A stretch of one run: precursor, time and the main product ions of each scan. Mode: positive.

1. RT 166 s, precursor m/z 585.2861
(84.0810, 15)
(127.0853, 58)
(128.0907, 25)
(136.0598, 21)
(147.1284, 14)
(155.0805, 100)
(156.0855, 18)
(186.0550, 14)
(187.1086, 15)
(224.1383, 16)
(235.0928, 15)
(244.0924, 16)
(252.1342, 43)
(323.2055, 41)
(343.2010, 14)
(351.2018, 31)
(401.2158, 14)
(426.2328, 17)
(431.2095, 20)
(438.2309, 30)
(528.2981, 16)
(529.2581, 19)

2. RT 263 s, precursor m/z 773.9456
(86.0647, 7)
(230.0813, 6)
(247.1076, 6)
(295.1357, 6)
(357.2355, 6)
(427.2639, 6)
(462.2630, 22)
(463.2689, 13)
(464.2719, 9)
(480.2786, 100)
(481.2806, 26)
(481.3707, 7)
(482.2744, 14)
(483.2767, 10)
(498.2869, 24)
(499.2792, 10)
(502.6797, 6)
(516.3041, 8)
(517.2927, 6)
(518.2936, 9)
(557.2461, 6)
(652.2925, 6)

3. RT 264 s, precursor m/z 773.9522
(166.0876, 8)
(195.0851, 8)
(214.1133, 12)
(221.0802, 10)
(310.1394, 8)
(324.1617, 8)
(335.1830, 8)
(338.2666, 8)
(461.5262, 8)
(462.2621, 14)
(465.8409, 8)
(476.9324, 9)
(480.2750, 100)
(480.3613, 9)
(481.2814, 36)
(482.2841, 24)
(498.2882, 15)
(516.2942, 8)
(517.3049, 11)
(518.3181, 8)
(625.9359, 9)
(655.3270, 8)

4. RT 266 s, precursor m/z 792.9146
(104.0694, 21)
(126.0202, 14)
(147.0774, 12)
(229.1099, 14)
(405.8268, 14)
(462.2636, 65)
(470.2182, 12)
(480.2791, 100)
(480.3409, 24)
(481.2800, 27)
(481.3964, 12)
(482.2646, 13)
(483.2823, 17)
(498.2860, 43)
(516.3030, 17)
(517.2950, 13)
(538.2798, 47)
(539.2731, 15)
(540.2719, 13)
(554.2359, 22)
(748.3063, 12)
(785.8902, 13)

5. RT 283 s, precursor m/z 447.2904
(98.0357, 18)
(105.0698, 13)
(132.0856, 12)
(146.0551, 13)
(147.0320, 18)
(186.1691, 16)
(225.1157, 14)
(227.9700, 19)
(240.0595, 13)
(248.8830, 13)
(250.9760, 14)
(253.1916, 12)
(256.0940, 13)
(266.1314, 17)
(275.1042, 14)
(278.7596, 13)
(289.0552, 13)
(303.1296, 13)
(414.2366, 13)
(440.2673, 12)
(445.2519, 18)
(447.2941, 100)

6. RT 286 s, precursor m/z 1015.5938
(183.1382, 10)
(231.0565, 9)
(311.2995, 9)
(337.2528, 20)
(339.2477, 9)
(371.2266, 9)
(462.2680, 100)
(463.2710, 52)
(464.2753, 18)
(480.2792, 62)
(481.2757, 30)
(482.2868, 27)
(496.2608, 10)
(497.0823, 10)
(498.2899, 68)
(499.2979, 41)
(500.2885, 15)
(500.3654, 9)
(516.3021, 57)
(517.2997, 22)
(538.2711, 19)
(1015.6027, 13)

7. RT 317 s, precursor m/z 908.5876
(185.1019, 6)
(185.1668, 6)
(218.1407, 6)
(230.1933, 5)
(250.1169, 5)
(372.2593, 5)
(407.1866, 6)
(431.2701, 7)
(432.2765, 7)
(464.2822, 100)
(465.2369, 5)
(465.2866, 26)
(466.2828, 11)
(468.2689, 5)
(482.2909, 45)
(483.2968, 7)
(483.3286, 7)
(500.3022, 25)
(501.3007, 10)
(502.3058, 8)
(556.2620, 5)
(690.9262, 5)

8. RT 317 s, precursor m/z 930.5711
(166.9344, 16)
(247.1048, 13)
(330.3969, 19)
(374.2740, 12)
(397.2587, 14)
(397.2816, 19)
(402.0485, 13)
(432.2857, 13)
(435.0357, 17)
(504.2755, 47)
(520.2623, 17)
(521.1135, 13)
(522.2841, 100)
(523.2852, 59)
(524.2955, 23)
(541.2726, 12)
(594.3185, 13)
(617.3626, 17)
(643.3031, 12)
(653.3348, 15)
(842.4565, 13)
(891.5101, 16)

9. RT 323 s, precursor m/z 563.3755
(91.0041, 10)
(132.1038, 9)
(155.0838, 7)
(159.0875, 10)
(209.1025, 8)
(213.1490, 8)
(229.1087, 7)
(240.2349, 9)
(258.1657, 8)
(287.1789, 8)
(304.1512, 9)
(327.0810, 8)
(356.8379, 8)
(359.2489, 8)
(429.2545, 9)
(433.4987, 9)
(474.9989, 8)
(527.0764, 8)
(537.1689, 8)
(545.1503, 8)
(549.6383, 8)
(563.3755, 100)

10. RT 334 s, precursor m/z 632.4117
(129.1072, 5)
(312.7632, 5)
(330.8769, 5)
(337.1692, 5)
(337.2561, 10)
(355.2622, 100)
(356.2644, 19)
(373.2716, 45)
(374.2740, 17)
(375.2756, 7)
(419.2638, 6)
(419.7607, 8)
(428.7639, 6)
(431.2730, 24)
(437.2716, 7)
(437.7795, 8)
(438.2747, 5)
(447.2417, 8)
(465.2534, 21)
(466.2559, 14)
(483.2586, 9)
(623.9080, 7)

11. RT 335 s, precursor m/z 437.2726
(159.9709, 13)
(160.1143, 16)
(227.1897, 15)
(239.1850, 15)
(299.1378, 17)
(310.0272, 18)
(332.1110, 13)
(355.2626, 100)
(356.2665, 28)
(357.2684, 23)
(374.1463, 15)
(374.2847, 17)
(381.2158, 14)
(383.2211, 14)
(391.2281, 18)
(396.1821, 15)
(407.1840, 16)
(409.1792, 34)
(410.1831, 18)
(411.1825, 15)
(428.1890, 24)
(429.2124, 16)

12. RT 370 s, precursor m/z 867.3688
(86.0961, 4)
(90.9983, 5)
(136.1021, 4)
(137.9777, 4)
(173.1368, 5)
(188.1104, 4)
(230.0784, 4)
(237.9633, 4)
(241.0828, 4)
(377.2137, 4)
(431.2250, 4)
(437.1939, 5)
(453.1665, 100)
(453.2704, 4)
(453.9860, 4)
(454.1682, 30)
(455.1654, 16)
(456.1648, 4)
(571.8500, 4)
(598.3519, 4)
(638.6371, 4)
(716.4357, 4)

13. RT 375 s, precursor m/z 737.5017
(104.0532, 12)
(152.1124, 17)
(175.0749, 15)
(185.0581, 15)
(199.1781, 14)
(249.1583, 12)
(379.0027, 12)
(406.2314, 14)
(437.1900, 26)
(437.2514, 17)
(438.2075, 13)
(474.2096, 14)
(505.2273, 18)
(514.2616, 12)
(540.3004, 12)
(561.2460, 12)
(564.3065, 20)
(590.8185, 13)
(602.1496, 13)
(627.3235, 13)
(674.9351, 17)
(737.4999, 100)

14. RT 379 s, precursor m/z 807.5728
(86.0957, 14)
(133.0880, 14)
(180.0015, 14)
(186.1199, 14)
(207.0807, 16)
(239.1391, 14)
(355.1647, 16)
(357.2767, 13)
(363.2003, 17)
(369.2794, 12)
(397.1960, 13)
(415.2792, 100)
(416.2829, 21)
(433.2960, 24)
(540.3196, 15)
(547.3194, 17)
(565.1528, 14)
(571.2226, 14)
(590.3265, 14)
(600.8731, 13)
(748.9274, 13)
(773.4250, 13)

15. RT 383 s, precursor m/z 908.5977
(104.1094, 4)
(105.1165, 3)
(135.0835, 4)
(177.0294, 3)
(214.1162, 4)
(293.6929, 3)
(375.7323, 3)
(415.2819, 11)
(427.9493, 4)
(437.5262, 3)
(457.2333, 13)
(458.2280, 4)
(470.8223, 3)
(513.2750, 4)
(515.8139, 3)
(516.3051, 100)
(516.3712, 4)
(517.1285, 3)
(517.3107, 26)
(517.3725, 6)
(518.3250, 3)
(823.5170, 3)

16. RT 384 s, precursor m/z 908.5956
(104.1055, 25)
(120.0694, 7)
(184.0754, 6)
(245.1274, 6)
(307.1362, 6)
(314.6930, 7)
(321.2185, 6)
(344.7380, 7)
(350.2556, 7)
(358.2802, 7)
(369.2565, 6)
(395.2177, 8)
(433.3121, 9)
(457.2286, 12)
(513.3209, 7)
(516.3066, 100)
(516.4070, 8)
(517.3056, 23)
(558.2745, 7)
(567.2246, 6)
(775.1453, 6)
(826.3264, 8)

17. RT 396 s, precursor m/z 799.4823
(86.1018, 14)
(104.1077, 26)
(284.1956, 14)
(333.1996, 19)
(385.2756, 15)
(445.0686, 14)
(484.2561, 15)
(520.3416, 22)
(521.3495, 20)
(526.3194, 12)
(539.3129, 22)
(539.8170, 11)
(542.3227, 100)
(543.3090, 13)
(543.3837, 11)
(544.3452, 20)
(566.3375, 13)
(568.3339, 12)
(692.9919, 14)
(795.5490, 25)
(796.5493, 22)
(797.5450, 13)

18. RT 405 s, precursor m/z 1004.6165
(104.1053, 6)
(184.0716, 49)
(314.2747, 9)
(393.2346, 8)
(454.2918, 6)
(455.3199, 7)
(493.2578, 5)
(496.3369, 100)
(496.4117, 10)
(497.3390, 34)
(498.2819, 14)
(498.3431, 14)
(546.3489, 8)
(547.3561, 9)
(548.3576, 5)
(553.2487, 14)
(554.2541, 10)
(585.1889, 6)
(603.1992, 5)
(646.2170, 8)
(854.9285, 5)
(1000.4943, 9)

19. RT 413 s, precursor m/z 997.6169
(104.1059, 15)
(105.1109, 5)
(134.9566, 5)
(184.0764, 9)
(185.1125, 6)
(214.1542, 5)
(339.2879, 6)
(357.7469, 5)
(412.7284, 6)
(459.2478, 11)
(496.3430, 29)
(497.3433, 15)
(502.3224, 8)
(518.3218, 100)
(519.3295, 19)
(520.3269, 10)
(522.3563, 11)
(523.4360, 6)
(544.3351, 11)
(545.3618, 6)
(657.2473, 5)
(993.6580, 6)

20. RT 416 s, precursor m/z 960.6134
(104.1073, 3)
(184.0714, 4)
(198.0531, 2)
(216.0644, 3)
(308.2948, 5)
(339.2892, 33)
(340.2979, 9)
(419.2588, 4)
(438.2972, 3)
(462.2968, 12)
(463.3021, 3)
(480.3087, 100)
(480.3886, 3)
(481.3111, 28)
(482.3152, 8)
(522.3560, 18)
(523.3586, 8)
(524.2704, 3)

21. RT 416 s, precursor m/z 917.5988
(142.0280, 6)
(184.0729, 5)
(216.0611, 8)
(217.0762, 7)
(290.3170, 5)
(297.2862, 5)
(324.1219, 5)
(339.0523, 7)
(339.2895, 52)
(340.2940, 18)
(420.2623, 9)
(438.2974, 60)
(439.2997, 26)
(440.3062, 9)
(462.2978, 38)
(463.2973, 7)
(480.3081, 100)
(481.3059, 44)
(482.3116, 11)
(518.3168, 7)
(704.8737, 6)
(777.3450, 6)

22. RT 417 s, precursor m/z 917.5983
(98.0670, 7)
(104.1069, 7)
(142.0270, 6)
(159.9284, 7)
(339.2895, 30)
(419.2604, 10)
(420.2895, 10)
(438.2914, 42)
(438.3890, 9)
(439.3021, 16)
(462.2973, 11)
(480.3056, 100)
(481.2358, 8)
(481.2698, 7)
(481.3192, 12)
(482.3599, 6)
(522.3557, 12)
(523.3480, 9)
(523.3611, 6)
(523.3746, 13)
(544.3324, 13)
(544.3890, 7)

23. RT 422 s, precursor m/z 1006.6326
(88.0380, 4)
(104.1061, 8)
(184.0709, 9)
(329.1400, 4)
(362.1779, 5)
(469.3352, 5)
(480.3456, 7)
(498.3568, 4)
(502.2695, 5)
(504.3501, 5)
(510.3553, 5)
(518.3292, 13)
(522.3534, 100)
(523.2534, 5)
(523.3578, 39)
(523.4289, 5)
(524.3575, 10)
(524.9918, 5)
(530.2534, 5)
(544.3342, 10)
(578.2178, 5)
(634.8193, 5)

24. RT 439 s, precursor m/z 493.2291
(86.0922, 9)
(104.1081, 24)
(110.0666, 11)
(124.9344, 9)
(124.9934, 9)
(155.0042, 7)
(156.9641, 14)
(166.0643, 11)
(184.0716, 100)
(184.1063, 10)
(201.1280, 10)
(237.2274, 9)
(249.2554, 9)
(273.1942, 10)
(318.3243, 9)
(319.3146, 8)
(373.1968, 10)
(381.2270, 8)
(402.1667, 9)
(442.8137, 10)
(461.2025, 26)
(478.3196, 11)

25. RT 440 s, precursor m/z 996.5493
(207.9983, 8)
(268.9625, 7)
(342.3167, 14)
(365.1381, 10)
(380.3039, 8)
(427.3197, 7)
(471.2475, 10)
(472.2537, 9)
(487.2722, 14)
(488.2986, 7)
(524.3644, 12)
(526.2902, 9)
(527.3268, 9)
(542.3582, 7)
(546.3495, 89)
(547.3574, 32)
(547.5617, 9)
(547.8900, 9)
(548.2949, 100)
(548.3641, 16)
(549.2958, 26)
(564.2872, 8)

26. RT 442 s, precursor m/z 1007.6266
(184.0725, 10)
(216.0628, 3)
(233.1306, 3)
(310.3105, 3)
(341.3030, 24)
(342.3114, 8)
(421.2707, 4)
(422.2653, 3)
(464.3176, 9)
(465.3142, 8)
(482.3234, 100)
(482.3928, 3)
(483.3251, 32)
(484.3249, 6)
(508.2922, 4)
(524.3704, 21)
(524.4213, 3)
(525.3746, 6)
(526.3152, 7)
(526.3912, 4)
(527.3105, 5)
(564.2693, 2)

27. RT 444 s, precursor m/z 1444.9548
(345.4137, 2)
(431.0020, 2)
(464.3159, 3)
(465.3187, 5)
(482.2495, 2)
(482.3239, 100)
(483.3269, 23)
(483.3935, 2)
(483.8469, 2)
(484.3289, 5)
(504.3094, 2)
(718.3842, 2)
(776.8729, 2)
(963.6418, 37)
(963.7541, 2)
(964.6481, 18)
(965.6401, 8)
(966.6561, 3)

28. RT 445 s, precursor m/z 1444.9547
(218.0610, 3)
(318.0412, 3)
(323.8422, 2)
(341.3029, 3)
(342.3136, 3)
(379.4637, 3)
(387.1695, 2)
(464.3138, 4)
(469.3010, 3)
(482.3231, 100)
(483.3272, 22)
(483.3759, 3)
(484.3224, 4)
(504.3072, 3)
(802.2473, 2)
(963.6382, 41)
(963.7444, 4)
(964.6437, 18)
(965.6435, 7)
(966.6588, 4)
(969.5280, 3)
(1002.5787, 3)

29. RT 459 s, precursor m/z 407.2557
(96.0870, 14)
(102.0959, 10)
(112.9173, 8)
(112.9991, 100)
(134.1037, 16)
(163.1117, 10)
(164.0321, 13)
(169.0270, 54)
(172.9984, 12)
(184.0810, 13)
(186.9455, 8)
(193.1550, 11)
(225.0261, 9)
(235.0746, 12)
(258.9681, 8)
(316.1656, 11)
(326.2332, 15)
(329.2056, 9)
(339.2392, 9)
(341.3182, 9)
(361.2600, 9)
(389.3009, 12)

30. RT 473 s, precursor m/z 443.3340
(92.0480, 7)
(107.0492, 4)
(132.1037, 8)
(136.0719, 6)
(149.1241, 6)
(177.1882, 6)
(185.1070, 6)
(190.1661, 9)
(312.2996, 6)
(314.2734, 5)
(316.2818, 10)
(363.2419, 5)
(372.6984, 11)
(408.1853, 6)
(441.3182, 11)
(443.3320, 100)

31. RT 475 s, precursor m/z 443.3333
(93.0750, 14)
(95.0899, 11)
(112.9995, 9)
(136.0789, 9)
(137.0825, 10)
(140.0401, 12)
(169.0288, 13)
(218.0849, 10)
(238.9977, 12)
(240.2316, 11)
(271.0633, 10)
(292.1689, 9)
(314.2806, 10)
(349.2035, 9)
(399.2270, 9)
(405.0269, 11)
(426.3145, 13)
(427.6741, 9)
(439.8913, 9)
(441.2557, 10)
(441.4561, 9)
(443.3344, 100)

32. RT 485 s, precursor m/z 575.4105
(81.0692, 11)
(123.1141, 9)
(125.0961, 10)
(129.0962, 12)
(164.9294, 10)
(165.0163, 10)
(184.9802, 10)
(199.1433, 13)
(209.1198, 12)
(228.1020, 10)
(243.0191, 13)
(288.2479, 10)
(289.2545, 9)
(301.9471, 11)
(311.2541, 9)
(317.0959, 9)
(386.2417, 13)
(398.7471, 9)
(411.2762, 9)
(432.1755, 10)
(501.0730, 9)
(575.4130, 100)

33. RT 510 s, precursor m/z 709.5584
(87.0412, 4)
(184.0726, 15)
(185.0763, 6)
(265.0780, 3)
(295.9696, 3)
(299.1483, 3)
(353.2659, 97)
(354.2675, 26)
(355.2709, 4)
(373.2106, 11)
(378.2950, 7)
(378.3312, 14)
(379.2802, 100)
(380.2858, 23)
(381.2257, 5)
(381.2939, 3)
(382.1658, 5)
(383.1580, 4)
(401.3029, 3)
(549.9033, 4)
(703.5697, 4)
(706.3776, 5)

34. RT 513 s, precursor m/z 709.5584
(184.0733, 6)
(349.2089, 5)
(349.2680, 3)
(350.2137, 4)
(351.2925, 2)
(353.2656, 100)
(354.2702, 25)
(354.3313, 2)
(355.1717, 2)
(355.2680, 4)
(356.2755, 2)
(361.1678, 2)
(379.2808, 95)
(379.3347, 2)
(380.2834, 20)
(381.2839, 7)

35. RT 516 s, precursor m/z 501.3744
(137.0244, 9)
(139.1289, 9)
(142.9509, 8)
(144.1083, 11)
(146.9090, 10)
(165.0646, 11)
(183.0574, 8)
(191.0225, 9)
(217.0292, 8)
(221.0833, 8)
(225.1631, 8)
(231.0292, 8)
(243.0002, 9)
(261.1381, 9)
(279.9553, 7)
(283.3279, 16)
(321.2011, 9)
(399.2629, 8)
(457.2574, 9)
(474.1455, 8)
(483.2177, 10)
(501.3770, 100)

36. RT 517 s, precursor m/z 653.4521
(117.0380, 6)
(117.1339, 7)
(205.0148, 5)
(229.1565, 7)
(256.1443, 8)
(267.2768, 7)
(275.0772, 5)
(297.2122, 6)
(321.2450, 6)
(325.2099, 20)
(327.2783, 6)
(347.4077, 7)
(349.2097, 100)
(349.2725, 11)
(350.2115, 19)
(353.2634, 16)
(371.1669, 6)
(373.2117, 13)
(483.1299, 6)
(506.3141, 6)
(651.4367, 5)
(653.4454, 6)

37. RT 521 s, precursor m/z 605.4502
(98.0630, 4)
(104.1101, 3)
(144.0628, 3)
(152.1175, 4)
(184.0724, 4)
(206.9462, 5)
(281.2437, 4)
(285.8831, 4)
(305.0737, 4)
(324.9844, 3)
(325.1385, 3)
(325.2118, 100)
(326.2134, 13)
(326.2652, 3)
(327.2104, 4)
(337.1986, 7)
(342.1959, 4)
(523.9223, 4)
(544.5139, 5)
(585.3669, 3)
(602.4429, 5)
(603.4091, 10)

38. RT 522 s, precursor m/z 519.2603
(114.0650, 13)
(140.0825, 11)
(140.9543, 10)
(184.0727, 21)
(233.9146, 14)
(242.2880, 16)
(251.0512, 11)
(315.3670, 14)
(345.2439, 15)
(353.2867, 11)
(363.1626, 13)
(364.1634, 10)
(379.2820, 15)
(429.0524, 11)
(450.3635, 11)
(459.2431, 13)
(483.3007, 10)
(501.4010, 10)
(503.2596, 13)
(516.3499, 20)
(517.3696, 12)
(519.2595, 100)

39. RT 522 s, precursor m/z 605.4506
(147.0463, 11)
(182.9041, 11)
(184.0767, 13)
(191.0252, 15)
(245.1586, 10)
(317.0673, 14)
(323.2025, 11)
(325.2105, 100)
(325.2750, 10)
(326.0857, 10)
(326.2105, 23)
(326.2903, 13)
(364.2430, 12)
(381.1348, 11)
(405.2871, 10)
(465.3437, 14)
(509.3023, 10)
(523.0949, 16)
(523.3268, 11)
(603.3365, 12)
(603.4048, 41)
(603.4462, 22)

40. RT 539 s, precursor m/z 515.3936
(140.9566, 9)
(143.0149, 7)
(164.9201, 7)
(184.8961, 8)
(189.1258, 6)
(192.9945, 7)
(219.0984, 8)
(229.1114, 7)
(256.2652, 7)
(264.9065, 7)
(266.9454, 8)
(283.1236, 8)
(327.2135, 7)
(349.2739, 8)
(361.3122, 7)
(406.3279, 6)
(423.8510, 7)
(449.1405, 6)
(470.3264, 6)
(512.4919, 7)
(513.3605, 13)
(515.3862, 100)

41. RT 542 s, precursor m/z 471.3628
(94.0634, 12)
(121.0626, 9)
(132.1060, 12)
(140.0660, 28)
(175.1461, 9)
(181.0859, 11)
(212.2357, 10)
(269.0315, 9)
(283.2639, 9)
(304.7337, 12)
(317.0778, 9)
(363.1704, 21)
(372.8290, 11)
(377.2638, 9)
(400.8372, 13)
(427.2343, 8)
(429.2706, 11)
(430.9196, 11)
(468.3544, 9)
(469.2410, 14)
(469.3874, 10)
(471.3645, 100)

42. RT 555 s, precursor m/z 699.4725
(175.1328, 12)
(184.0726, 100)
(186.0818, 16)
(190.9069, 11)
(213.0906, 13)
(224.8974, 14)
(234.1758, 14)
(244.1642, 17)
(246.1522, 12)
(273.1847, 14)
(274.9980, 14)
(291.2180, 13)
(328.1562, 13)
(340.0883, 13)
(360.7456, 17)
(383.2834, 11)
(418.1855, 13)
(433.2372, 12)
(467.1415, 13)
(512.2803, 13)
(599.9618, 14)
(686.1417, 11)

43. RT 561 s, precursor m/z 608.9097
(87.0446, 96)
(88.0662, 69)
(117.0908, 73)
(145.0933, 82)
(175.1333, 73)
(177.1383, 68)
(200.1236, 89)
(203.1293, 71)
(229.1450, 63)
(233.1798, 100)
(242.8519, 59)
(261.1637, 65)
(267.1117, 70)
(285.8232, 60)
(287.1792, 74)
(320.2141, 60)
(341.2025, 66)
(523.3322, 65)
(558.6982, 86)
(572.5737, 65)
(606.3342, 61)
(607.3510, 86)

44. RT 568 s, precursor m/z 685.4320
(117.0907, 8)
(125.0023, 13)
(143.1075, 8)
(184.0731, 36)
(185.0743, 12)
(185.1148, 9)
(221.0858, 11)
(244.7287, 11)
(253.2508, 9)
(327.2131, 10)
(343.2110, 10)
(406.7490, 11)
(415.3120, 9)
(446.7209, 10)
(447.3513, 10)
(447.7213, 8)
(503.3254, 11)
(541.0397, 8)
(596.0043, 9)
(640.4456, 9)
(683.5711, 9)
(685.4357, 100)

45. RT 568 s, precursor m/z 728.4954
(99.0802, 11)
(117.0886, 20)
(157.1150, 14)
(166.1258, 11)
(184.0700, 20)
(186.1413, 11)
(203.1391, 16)
(215.1402, 11)
(234.1847, 11)
(309.1840, 12)
(384.9778, 11)
(398.7776, 12)
(484.3752, 11)
(545.3698, 12)
(685.4340, 100)
(685.5683, 13)
(686.4324, 49)
(687.4326, 15)
(704.4547, 16)
(710.3338, 12)
(725.5538, 11)
(728.4979, 20)

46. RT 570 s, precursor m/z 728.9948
(175.1250, 18)
(176.1305, 14)
(184.0737, 75)
(186.1192, 20)
(215.1530, 16)
(243.1395, 16)
(261.1603, 15)
(301.2043, 13)
(302.2128, 13)
(325.1242, 14)
(337.8633, 15)
(339.2940, 16)
(340.2864, 15)
(342.7735, 17)
(371.2606, 17)
(414.2600, 24)
(594.3806, 15)
(685.4323, 100)
(686.4361, 93)
(687.4026, 14)
(697.5086, 14)
(728.9899, 22)

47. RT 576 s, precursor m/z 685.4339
(100.0374, 3)
(184.0740, 9)
(190.9289, 4)
(198.0728, 3)
(344.1107, 4)
(360.7382, 3)
(406.2879, 3)
(407.2538, 3)
(411.3118, 4)
(429.0892, 3)
(473.9418, 3)
(483.3484, 3)
(496.2549, 4)
(513.3925, 4)
(533.4199, 3)
(552.3346, 4)
(587.9718, 3)
(643.5794, 3)
(662.2762, 3)
(682.4113, 4)
(683.4351, 5)
(685.4338, 100)

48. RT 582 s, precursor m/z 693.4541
(115.0739, 13)
(133.1017, 12)
(184.0771, 9)
(190.2210, 10)
(231.1349, 9)
(276.8077, 13)
(289.0818, 11)
(347.2561, 10)
(437.2215, 16)
(438.2252, 9)
(464.3064, 9)
(483.3661, 14)
(504.8215, 9)
(505.3463, 19)
(506.3540, 9)
(551.3141, 9)
(570.7239, 10)
(588.9172, 9)
(621.3939, 9)
(689.6146, 9)
(691.4568, 17)
(693.4557, 100)

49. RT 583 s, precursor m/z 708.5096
(168.0430, 19)
(184.0754, 27)
(185.1152, 18)
(189.0193, 17)
(189.1615, 17)
(367.3159, 67)
(367.3643, 20)
(495.2654, 36)
(496.2662, 24)
(519.1559, 17)
(533.8518, 21)
(551.3232, 44)
(552.3353, 46)
(565.6539, 17)
(607.3933, 100)
(608.3907, 41)
(609.3832, 19)
(663.0236, 19)
(663.4512, 62)
(664.4555, 84)
(665.4789, 21)
(705.4783, 20)

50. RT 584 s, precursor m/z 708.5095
(131.0388, 14)
(301.2146, 13)
(342.0194, 13)
(367.3129, 21)
(374.7080, 13)
(400.3715, 13)
(401.1316, 13)
(495.2651, 38)
(497.2740, 14)
(503.2726, 12)
(551.3304, 60)
(552.3341, 35)
(553.3743, 12)
(607.3856, 100)
(608.3956, 25)
(609.4121, 13)
(663.4527, 85)
(664.4504, 38)
(665.4553, 23)
(687.2827, 16)
(704.5190, 13)
(705.4979, 14)

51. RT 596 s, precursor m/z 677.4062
(88.0624, 14)
(99.0815, 15)
(151.0725, 13)
(251.0040, 14)
(323.1918, 13)
(343.7866, 12)
(352.7938, 13)
(361.2711, 12)
(424.7646, 15)
(438.9956, 12)
(495.2675, 38)
(495.3357, 13)
(551.3271, 100)
(552.3320, 15)
(552.3946, 13)
(607.3901, 83)
(635.9627, 14)
(654.1882, 12)
(663.4608, 43)
(663.5256, 13)
(675.7992, 16)
(677.4087, 48)

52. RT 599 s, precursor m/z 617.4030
(87.0467, 22)
(149.0464, 20)
(157.1228, 22)
(215.1588, 33)
(310.2654, 15)
(312.9532, 20)
(389.2491, 15)
(397.2354, 17)
(435.1593, 15)
(475.2798, 15)
(532.4928, 15)
(565.1525, 18)
(569.3709, 18)
(573.3669, 18)
(596.3983, 15)
(597.4550, 23)
(613.5544, 17)
(615.4269, 20)
(615.4843, 31)
(615.5785, 31)
(615.6439, 16)
(617.4071, 100)

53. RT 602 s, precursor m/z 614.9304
(107.9666, 37)
(117.0911, 49)
(120.0913, 37)
(157.1207, 40)
(175.1358, 41)
(183.9030, 41)
(208.9158, 41)
(215.1614, 43)
(283.1575, 49)
(322.2314, 36)
(323.2707, 56)
(415.2363, 43)
(465.4384, 40)
(473.3887, 42)
(487.4352, 38)
(489.1747, 38)
(588.3824, 43)
(611.3773, 44)
(611.4204, 39)
(611.8873, 100)
(612.3875, 66)
(612.9500, 41)

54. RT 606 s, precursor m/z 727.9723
(87.0436, 14)
(146.9139, 5)
(200.1213, 6)
(225.9425, 6)
(261.1742, 6)
(269.1003, 5)
(295.1533, 6)
(342.7704, 5)
(458.7017, 5)
(504.3265, 5)
(589.3569, 5)
(685.4342, 100)
(685.5389, 10)
(686.4365, 53)
(686.5285, 7)
(687.4408, 15)
(703.8715, 5)
(708.4732, 5)
(719.3926, 5)
(724.9993, 6)
(726.4705, 7)
(727.9709, 15)

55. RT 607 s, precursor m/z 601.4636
(82.9149, 10)
(99.1132, 11)
(109.1035, 9)
(142.9368, 11)
(144.0655, 14)
(226.9446, 10)
(268.1164, 9)
(268.8330, 11)
(275.9455, 9)
(284.8191, 10)
(301.2428, 9)
(335.2527, 12)
(383.0391, 11)
(417.2439, 12)
(426.7830, 9)
(431.3411, 11)
(437.1985, 10)
(533.3152, 9)
(557.4019, 10)
(579.3286, 9)
(599.4714, 9)
(601.4643, 100)

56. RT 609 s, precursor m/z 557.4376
(140.1179, 10)
(148.0920, 17)
(191.0336, 12)
(205.1119, 11)
(238.8843, 10)
(239.9763, 11)
(242.7774, 13)
(252.8879, 10)
(284.8131, 24)
(284.8359, 12)
(285.8698, 12)
(310.2589, 13)
(311.2822, 12)
(327.1925, 11)
(416.3551, 10)
(443.3214, 12)
(458.3764, 12)
(529.2831, 14)
(552.4242, 11)
(554.3448, 11)
(554.8845, 15)
(557.4373, 100)

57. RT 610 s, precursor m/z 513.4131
(96.9208, 15)
(124.0599, 14)
(151.0066, 11)
(176.0735, 14)
(184.8882, 11)
(190.9044, 14)
(209.1743, 11)
(256.2653, 15)
(257.2562, 11)
(315.1695, 11)
(336.8122, 11)
(355.9897, 12)
(363.7843, 15)
(375.2782, 15)
(383.8096, 12)
(408.7964, 11)
(424.8098, 11)
(453.7787, 10)
(457.3256, 12)
(487.3867, 15)
(489.8034, 10)
(513.4159, 100)

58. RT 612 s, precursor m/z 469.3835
(80.9445, 5)
(95.0839, 5)
(98.9863, 7)
(107.0799, 7)
(153.1339, 11)
(162.9158, 9)
(173.1155, 7)
(176.0704, 9)
(190.1274, 6)
(262.8169, 6)
(287.2017, 7)
(294.3367, 5)
(335.1716, 6)
(341.2987, 10)
(361.9770, 7)
(381.3240, 6)
(403.6830, 5)
(413.3778, 6)
(425.3086, 8)
(453.5191, 7)
(457.3073, 5)
(469.3865, 100)

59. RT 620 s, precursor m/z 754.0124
(87.0410, 26)
(99.0755, 26)
(161.1474, 28)
(174.9541, 31)
(175.1409, 28)
(200.1160, 87)
(203.1282, 100)
(229.1430, 62)
(234.1821, 27)
(244.1667, 27)
(249.8589, 27)
(254.8291, 34)
(256.1668, 37)
(258.1623, 53)
(261.2086, 31)
(262.1783, 31)
(302.2058, 31)
(316.2128, 30)
(319.2126, 29)
(367.2843, 30)
(401.8607, 29)
(459.0358, 30)

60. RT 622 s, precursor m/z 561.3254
(45.9037, 11)
(90.9720, 15)
(134.0209, 14)
(168.0433, 13)
(184.8966, 12)
(205.9556, 11)
(229.0488, 11)
(253.1411, 13)
(280.2019, 12)
(285.8737, 11)
(291.8197, 12)
(306.8199, 12)
(310.3092, 25)
(425.0112, 11)
(443.3218, 14)
(470.3148, 11)
(516.3256, 22)
(536.7872, 11)
(559.3831, 34)
(559.4444, 17)
(559.5186, 23)
(561.3276, 100)

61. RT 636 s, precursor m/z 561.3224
(89.0498, 13)
(107.9600, 9)
(162.0542, 12)
(184.8889, 10)
(185.8864, 9)
(243.9550, 10)
(259.0024, 15)
(276.9583, 10)
(310.3065, 10)
(323.0409, 12)
(327.3353, 15)
(359.8509, 12)
(371.2102, 11)
(457.2563, 10)
(495.2591, 12)
(505.2135, 10)
(513.3296, 11)
(522.2438, 9)
(559.3732, 27)
(559.5159, 100)
(559.6094, 14)
(561.3288, 57)

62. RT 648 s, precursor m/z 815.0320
(81.0285, 41)
(87.0466, 76)
(200.1170, 48)
(203.1261, 100)
(215.1468, 38)
(216.9262, 35)
(231.1616, 33)
(243.1484, 40)
(258.1617, 34)
(286.8043, 34)
(294.9392, 34)
(359.2101, 32)
(360.1941, 33)
(440.2990, 38)
(494.3660, 50)
(514.6896, 35)
(566.9991, 31)
(587.5612, 31)
(591.4802, 31)
(748.4201, 37)
(777.5697, 33)
(812.0727, 38)

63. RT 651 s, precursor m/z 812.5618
(87.0453, 100)
(106.9669, 27)
(115.0798, 26)
(145.0882, 44)
(200.1205, 54)
(201.1177, 31)
(203.1258, 53)
(204.1333, 32)
(229.1435, 30)
(247.1169, 29)
(261.1757, 27)
(267.1663, 56)
(287.1818, 52)
(287.6975, 27)
(316.7079, 28)
(406.7487, 39)
(417.2510, 27)
(474.9851, 28)
(539.7650, 28)
(573.3716, 30)
(727.9792, 30)
(809.4305, 29)

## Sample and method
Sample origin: Mus musculus
Acquired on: maXis
Sex: female
Genotype: specific pathogen free
Extract: ethanol-water (9:1)
Health: healthy
Method: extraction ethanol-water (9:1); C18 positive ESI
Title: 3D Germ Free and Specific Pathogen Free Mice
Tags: mouse
MassIVE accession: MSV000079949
